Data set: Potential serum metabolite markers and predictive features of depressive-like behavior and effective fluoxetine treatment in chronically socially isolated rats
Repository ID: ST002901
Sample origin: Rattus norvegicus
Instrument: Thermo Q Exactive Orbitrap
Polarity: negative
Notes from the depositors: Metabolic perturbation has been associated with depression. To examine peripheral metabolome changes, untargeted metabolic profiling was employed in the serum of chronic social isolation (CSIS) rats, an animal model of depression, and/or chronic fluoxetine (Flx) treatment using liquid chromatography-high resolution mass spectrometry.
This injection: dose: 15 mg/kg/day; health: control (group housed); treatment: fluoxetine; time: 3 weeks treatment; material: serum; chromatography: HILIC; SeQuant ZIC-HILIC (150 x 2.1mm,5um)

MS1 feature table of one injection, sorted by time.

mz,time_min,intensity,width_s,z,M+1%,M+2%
126.937,6.17,2.3e5,96,-,-,-
447.134,6.17,2.2e5,17,1,19,-
89.002,6.17,8.6e4,33,-,-,-
740.282,6.17,6.0e4,13,-,-,-
276.055,6.17,5.4e4,17,-,-,-
510.253,6.17,5.3e4,13,-,-,-
377.118,6.17,5.3e4,27,1,18,-
318.065,6.17,4.2e4,13,-,-,-
89.033,6.17,4.1e4,36,-,-,-
285.055,6.17,3.9e4,13,-,-,-
456.041,6.17,3.1e4,27,-,-,-
382.172,6.17,2.6e4,17,-,-,-
254.164,6.17,2.3e4,20,-,-,-
350.099,6.17,1.9e4,53,-,-,-
420.084,6.17,1.6e4,17,-,-,-
593.274,6.17,1.5e4,13,-,-,-
364.052,6.17,1.3e4,17,-,-,-
286.003,6.22,4.2e5,13,-,-,-
362.153,6.22,5.5e4,37,-,-,-
288.109,6.22,5.5e4,20,-,-,-
294.065,6.22,4.3e4,17,-,-,-
472.203,6.22,2.8e4,17,-,-,-
426.161,6.22,2.2e4,23,-,-,-
89.022,6.28,3.1e5,27,1,6,-
153.020,6.28,1.8e5,13,-,-,-
221.067,6.28,1.7e5,20,1,10,-
109.031,6.28,1.5e5,17,-,-,-
268.050,6.28,9.7e4,13,-,-,-
642.262,6.28,6.6e4,20,-,-,-
250.064,6.28,4.0e4,13,-,-,-
248.922,6.28,1.7e4,70,-,-,-
80.975,6.28,9.1e3,20,-,-,-
112.987,6.33,4.6e5,17,1,2,-
86.000,6.33,3.3e5,33,-,-,-
157.026,6.33,6.2e4,17,-,-,-
247.003,6.33,3.9e4,13,-,-,-
173.083,6.33,3.4e4,17,-,-,-
723.496,6.33,1.8e4,33,-,-,-
695.466,6.33,1.0e4,13,-,-,-
173.963,6.33,9.9e3,40,-,-,-
